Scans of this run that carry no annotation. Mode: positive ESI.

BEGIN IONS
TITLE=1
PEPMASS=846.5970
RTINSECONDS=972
222.005 84
369.290 10
463.138 13
508.438 10
552.257 11
566.124 10
586.485 16
625.563 19
647.491 100
661.646 11
734.508 9
745.450 99
814.687 11
828.546 22
END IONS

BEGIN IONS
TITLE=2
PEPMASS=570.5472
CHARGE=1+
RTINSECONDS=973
123.037 6
134.930 11
149.113 7
225.148 54
226.155 21
254.262 19
255.228 9
272.263 100
273.261 39
328.389 12
329.329 8
496.507 10
497.538 11
570.540 47
END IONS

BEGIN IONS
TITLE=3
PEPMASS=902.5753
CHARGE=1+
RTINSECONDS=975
269.129 59
283.242 73
361.285 91
362.435 65
506.230 90
542.502 100
570.448 62
625.580 60
735.212 85
743.378 93
745.682 56
810.317 77
843.664 79
884.592 96
END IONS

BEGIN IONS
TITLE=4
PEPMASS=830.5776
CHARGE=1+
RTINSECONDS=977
183.936 100
184.827 15
255.096 20
283.156 16
548.257 24
570.596 79
571.442 15
645.568 24
650.657 17
743.392 14
745.425 44
812.611 94
813.374 18
830.571 26
END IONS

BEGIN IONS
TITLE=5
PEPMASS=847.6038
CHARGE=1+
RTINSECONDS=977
222.034 41
242.109 36
607.669 33
625.822 38
649.504 55
663.679 75
675.704 58
747.695 40
750.697 22
763.175 15
763.786 31
790.615 45
830.695 45
831.582 100
END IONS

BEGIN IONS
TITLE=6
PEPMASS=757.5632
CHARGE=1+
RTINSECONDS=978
95.085 6
129.096 4
156.982 5
184.073 26
207.998 7
225.220 5
307.901 5
391.112 4
471.278 4
570.546 19
571.553 19
572.554 100
670.051 5
731.147 5
END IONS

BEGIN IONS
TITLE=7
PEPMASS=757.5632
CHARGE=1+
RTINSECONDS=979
570.564 19
571.607 20
572.571 100
END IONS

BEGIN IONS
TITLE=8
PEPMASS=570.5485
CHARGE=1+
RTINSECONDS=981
121.020 5
123.058 5
135.061 10
137.050 5
149.104 6
151.095 4
172.195 4
207.147 5
225.147 49
254.245 20
271.306 6
272.264 100
328.314 14
496.510 15
END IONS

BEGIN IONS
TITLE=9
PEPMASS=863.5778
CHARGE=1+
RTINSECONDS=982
302.018 19
353.267 17
381.135 31
421.180 28
558.338 24
572.542 30
577.698 20
580.280 58
650.671 39
678.594 100
730.171 17
785.494 41
804.356 92
823.533 38
END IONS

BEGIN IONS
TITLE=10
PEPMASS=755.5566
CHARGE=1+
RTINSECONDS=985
95.086 3
184.074 82
185.077 16
186.078 8
207.998 5
225.223 10
262.051 5
272.297 6
359.326 4
360.330 4
570.546 8
571.552 100
END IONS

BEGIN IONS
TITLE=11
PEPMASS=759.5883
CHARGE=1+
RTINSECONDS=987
184.088 20
281.110 19
503.147 22
504.035 12
505.409 17
570.572 17
571.821 16
572.614 55
573.664 28
574.706 100
618.890 24
701.613 18
741.610 19
742.500 16
END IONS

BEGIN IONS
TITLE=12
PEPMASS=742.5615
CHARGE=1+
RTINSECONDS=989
183.942 100
306.243 6
570.589 27
601.331 8
684.613 11
699.613 5
724.527 12
725.675 3
727.111 3
END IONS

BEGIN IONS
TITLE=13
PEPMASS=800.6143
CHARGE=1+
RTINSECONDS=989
183.986 16
230.991 42
496.370 29
544.603 9
570.573 77
571.605 100
615.678 9
617.535 14
627.677 15
713.682 13
741.433 82
742.704 13
782.694 23
783.535 28
END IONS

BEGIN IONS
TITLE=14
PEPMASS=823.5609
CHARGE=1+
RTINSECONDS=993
184.043 49
283.217 24
385.341 9
459.293 11
569.533 9
638.599 100
705.820 14
722.512 10
736.370 10
758.863 9
763.495 10
765.603 21
788.614 13
805.449 9
END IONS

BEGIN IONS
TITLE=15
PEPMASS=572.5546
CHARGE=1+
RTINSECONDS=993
123.021 8
135.014 12
137.092 8
149.083 9
225.155 51
226.179 43
254.255 22
255.274 24
272.233 73
273.236 100
328.285 9
329.313 15
497.503 15
498.557 12
END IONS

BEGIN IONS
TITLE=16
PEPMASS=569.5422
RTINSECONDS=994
121.145 5
135.055 13
139.077 7
151.026 16
163.203 12
211.207 5
212.193 7
225.162 78
225.884 5
272.322 100
283.261 8
299.154 7
327.391 7
328.350 11
END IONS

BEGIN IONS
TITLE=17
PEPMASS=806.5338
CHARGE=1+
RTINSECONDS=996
184.015 100
185.015 28
186.067 9
515.551 3
533.493 9
607.577 40
625.688 5
687.521 6
705.431 10
788.511 9
END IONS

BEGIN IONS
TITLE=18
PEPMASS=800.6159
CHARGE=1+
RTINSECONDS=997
184.108 29
231.134 79
283.294 22
496.330 19
545.462 21
570.648 46
571.732 100
601.645 22
627.664 50
713.498 60
741.485 92
742.475 30
782.704 56
783.722 42
END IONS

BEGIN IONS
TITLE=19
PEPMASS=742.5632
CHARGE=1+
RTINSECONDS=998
184.060 100
406.358 5
570.603 18
601.535 8
683.468 15
707.390 7
724.395 20
END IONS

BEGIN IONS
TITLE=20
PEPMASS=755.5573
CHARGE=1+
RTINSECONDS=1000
184.074 100
185.078 15
225.223 4
570.549 56
END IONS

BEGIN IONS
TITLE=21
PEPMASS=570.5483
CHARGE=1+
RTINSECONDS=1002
121.037 4
123.124 5
135.052 11
137.110 4
149.163 5
158.125 3
172.209 4
207.181 4
225.152 48
254.264 25
272.286 100
328.300 16
496.476 15
570.543 17
END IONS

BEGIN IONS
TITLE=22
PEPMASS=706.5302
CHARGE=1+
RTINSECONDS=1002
184.074 100
185.077 27
186.078 13
END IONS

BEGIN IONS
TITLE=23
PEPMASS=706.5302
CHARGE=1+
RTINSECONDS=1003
184.019 100
185.014 34
186.016 17
END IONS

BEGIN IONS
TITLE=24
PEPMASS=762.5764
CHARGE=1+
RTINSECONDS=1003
121.947 6
184.074 100
214.133 6
368.137 7
472.023 6
476.439 6
550.327 19
562.866 7
621.486 12
625.141 7
626.098 6
682.054 7
684.283 7
750.827 7
END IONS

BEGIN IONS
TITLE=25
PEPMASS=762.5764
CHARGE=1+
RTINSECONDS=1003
184.003 14
452.316 4
550.302 25
575.705 5
576.744 8
577.597 24
621.496 100
703.872 4
704.724 9
742.581 3
744.626 6
END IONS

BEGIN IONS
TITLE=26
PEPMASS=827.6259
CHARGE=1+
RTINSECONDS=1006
184.039 7
257.971 50
522.409 3
523.456 3
570.485 100
571.437 20
643.585 5
644.498 11
725.423 4
726.608 19
767.513 60
768.521 60
809.565 5
END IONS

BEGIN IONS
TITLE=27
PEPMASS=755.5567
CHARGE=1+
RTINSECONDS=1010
184.074 100
185.077 13
570.548 27
END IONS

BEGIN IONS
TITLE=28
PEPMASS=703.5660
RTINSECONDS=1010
184.025 100
185.019 29
186.028 16
685.466 16
END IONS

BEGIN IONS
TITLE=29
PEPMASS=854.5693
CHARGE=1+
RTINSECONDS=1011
183.979 100
568.314 3
759.618 13
760.509 13
END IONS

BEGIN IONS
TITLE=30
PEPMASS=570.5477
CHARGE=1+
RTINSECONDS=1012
121.041 6
123.009 5
135.038 13
137.064 5
149.070 7
151.079 5
158.135 4
207.178 5
225.126 54
254.228 26
272.244 100
328.289 16
371.184 7
496.506 11
END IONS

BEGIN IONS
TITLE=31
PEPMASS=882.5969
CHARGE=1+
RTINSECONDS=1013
183.979 21
258.088 32
283.180 9
465.495 7
609.693 8
617.651 8
625.518 100
626.523 30
697.448 11
723.828 9
781.556 19
824.253 9
864.594 14
865.456 22
END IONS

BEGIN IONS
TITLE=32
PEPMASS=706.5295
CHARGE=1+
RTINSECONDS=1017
184.074 100
185.077 28
186.078 12
END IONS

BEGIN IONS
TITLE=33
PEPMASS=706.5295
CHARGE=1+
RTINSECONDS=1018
184.030 100
185.030 31
186.008 16
322.157 7
385.352 6
END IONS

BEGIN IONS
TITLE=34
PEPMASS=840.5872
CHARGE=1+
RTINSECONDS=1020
184.089 5
258.115 81
281.297 12
324.347 15
325.260 5
450.407 9
476.296 7
542.415 14
583.533 100
584.515 5
738.655 6
739.543 21
782.490 13
808.583 13
END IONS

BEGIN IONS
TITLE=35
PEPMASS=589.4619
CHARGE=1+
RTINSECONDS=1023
149.115 8
247.260 12
251.230 42
265.195 32
311.257 12
313.230 100
325.315 24
327.263 24
339.351 60
353.389 20
515.444 15
531.454 86
533.583 11
572.083 55
END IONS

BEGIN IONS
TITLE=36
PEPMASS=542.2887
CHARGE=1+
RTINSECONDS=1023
269.173 45
287.179 43
374.286 4
375.333 4
441.201 100
455.251 7
510.274 5
524.329 4
END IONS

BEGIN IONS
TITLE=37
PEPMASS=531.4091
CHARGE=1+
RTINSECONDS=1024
111.066 8
122.902 3
167.065 5
185.095 4
273.125 34
291.112 31
345.176 100
513.303 33
END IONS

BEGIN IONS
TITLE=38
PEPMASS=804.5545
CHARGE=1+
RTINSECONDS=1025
183.996 100
221.955 13
564.222 3
703.509 12
END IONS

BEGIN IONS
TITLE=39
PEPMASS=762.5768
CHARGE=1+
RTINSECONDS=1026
184.073 24
550.528 7
577.598 20
589.615 16
621.480 100
704.533 12
744.514 3
END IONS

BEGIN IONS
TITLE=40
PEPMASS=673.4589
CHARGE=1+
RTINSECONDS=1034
233.269 24
318.378 36
339.223 23
374.249 36
459.372 29
464.447 31
518.703 25
566.256 30
575.648 67
607.517 45
637.307 69
654.660 38
655.617 100
656.597 41
END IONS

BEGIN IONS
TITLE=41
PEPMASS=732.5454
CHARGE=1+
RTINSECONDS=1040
183.988 100
184.976 24
185.946 12
END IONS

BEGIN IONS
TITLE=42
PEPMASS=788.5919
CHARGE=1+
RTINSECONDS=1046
184.045 6
602.973 10
603.574 100
604.282 4
615.594 3
647.579 19
730.516 16
END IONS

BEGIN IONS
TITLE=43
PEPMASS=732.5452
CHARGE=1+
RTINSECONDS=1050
184.001 100
184.969 30
185.962 12
END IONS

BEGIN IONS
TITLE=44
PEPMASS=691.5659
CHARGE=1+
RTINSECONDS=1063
184.074 100
185.078 29
186.078 14
END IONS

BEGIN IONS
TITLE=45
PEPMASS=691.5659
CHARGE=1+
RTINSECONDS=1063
184.016 100
185.056 30
186.065 15
673.614 17
END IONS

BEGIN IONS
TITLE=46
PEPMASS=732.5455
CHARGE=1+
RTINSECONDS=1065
184.014 100
185.005 29
185.998 10
END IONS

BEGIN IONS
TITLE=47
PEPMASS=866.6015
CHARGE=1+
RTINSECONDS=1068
258.072 100
309.356 16
324.202 21
446.188 14
501.938 11
578.584 12
609.561 78
610.367 14
627.596 11
725.843 11
765.669 29
808.566 24
830.438 11
848.849 23
END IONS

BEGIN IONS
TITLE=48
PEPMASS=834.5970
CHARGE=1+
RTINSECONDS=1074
120.966 10
184.074 100
185.078 25
186.078 10
207.999 50
276.996 4
382.823 4
597.240 5
625.952 4
627.530 9
635.547 6
649.516 12
663.953 6
701.042 4
END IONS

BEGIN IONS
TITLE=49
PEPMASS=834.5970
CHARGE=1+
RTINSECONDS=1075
184.085 27
185.081 11
207.966 17
258.124 22
550.297 5
577.524 38
627.514 49
635.547 9
647.545 7
649.534 100
736.688 9
747.413 43
752.513 9
816.658 7
END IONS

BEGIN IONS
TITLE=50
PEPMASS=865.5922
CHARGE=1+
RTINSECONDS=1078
208.173 16
283.340 24
287.288 26
577.602 27
599.322 19
625.532 14
626.675 40
641.628 16
680.646 100
744.563 25
807.909 33
811.024 18
829.830 16
847.814 66
END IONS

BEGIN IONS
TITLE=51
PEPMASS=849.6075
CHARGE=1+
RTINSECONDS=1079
227.219 10
255.233 12
564.430 6
577.476 6
583.387 11
626.532 17
628.620 5
650.721 8
718.649 10
737.520 7
762.435 6
790.758 20
791.639 100
831.757 7
END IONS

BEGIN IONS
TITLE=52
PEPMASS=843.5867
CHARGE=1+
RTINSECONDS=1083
267.066 86
449.443 67
465.461 56
560.648 69
586.517 52
658.588 51
697.513 59
702.624 73
741.711 61
745.555 88
769.067 55
772.686 61
783.783 85
811.522 100
END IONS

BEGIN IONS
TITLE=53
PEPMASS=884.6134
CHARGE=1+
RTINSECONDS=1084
257.965 51
280.054 3
627.544 100
628.623 16
783.437 27
826.535 3
END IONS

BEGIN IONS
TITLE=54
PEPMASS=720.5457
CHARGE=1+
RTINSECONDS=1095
184.074 100
185.078 26
186.078 11
END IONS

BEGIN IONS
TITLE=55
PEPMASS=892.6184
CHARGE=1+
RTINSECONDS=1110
257.974 67
309.328 17
352.379 10
524.282 7
566.269 7
635.506 100
636.519 6
733.570 12
791.528 34
832.958 13
834.760 10
848.601 5
874.663 5
875.494 7
END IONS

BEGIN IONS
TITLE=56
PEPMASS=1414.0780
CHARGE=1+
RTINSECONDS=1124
706.552 60
707.569 100
708.577 55
720.602 8
721.589 13
722.602 8
889.591 3
890.608 6
891.651 4
1355.060 4
END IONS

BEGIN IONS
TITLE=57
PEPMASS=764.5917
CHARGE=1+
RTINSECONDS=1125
184.014 12
623.539 100
706.618 27
END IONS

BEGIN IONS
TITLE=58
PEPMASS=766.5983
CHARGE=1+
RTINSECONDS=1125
183.975 53
185.044 6
623.556 11
624.604 12
625.523 100
661.467 5
662.440 16
688.440 5
707.475 13
708.606 5
728.573 3
END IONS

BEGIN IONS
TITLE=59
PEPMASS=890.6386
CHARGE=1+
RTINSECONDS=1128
184.044 5
496.382 5
571.451 4
704.769 7
705.650 23
706.740 14
707.592 100
708.232 4
720.617 7
721.455 8
724.332 7
754.742 6
832.614 5
873.027 6
END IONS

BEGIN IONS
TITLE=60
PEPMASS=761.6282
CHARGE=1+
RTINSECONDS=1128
184.061 45
227.234 100
255.196 60
340.247 24
373.268 19
447.018 24
484.525 21
503.387 22
522.209 22
560.864 41
576.492 20
577.693 23
649.626 39
685.657 23
END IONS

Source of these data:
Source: Homo sapiens
MS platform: LTQ Orbitrap Velos
Study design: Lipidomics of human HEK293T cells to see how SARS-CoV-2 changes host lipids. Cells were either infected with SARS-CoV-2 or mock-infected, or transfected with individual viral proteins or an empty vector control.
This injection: treatment: mock infection; material: cells; strain: HEK293T-ACE2
Study: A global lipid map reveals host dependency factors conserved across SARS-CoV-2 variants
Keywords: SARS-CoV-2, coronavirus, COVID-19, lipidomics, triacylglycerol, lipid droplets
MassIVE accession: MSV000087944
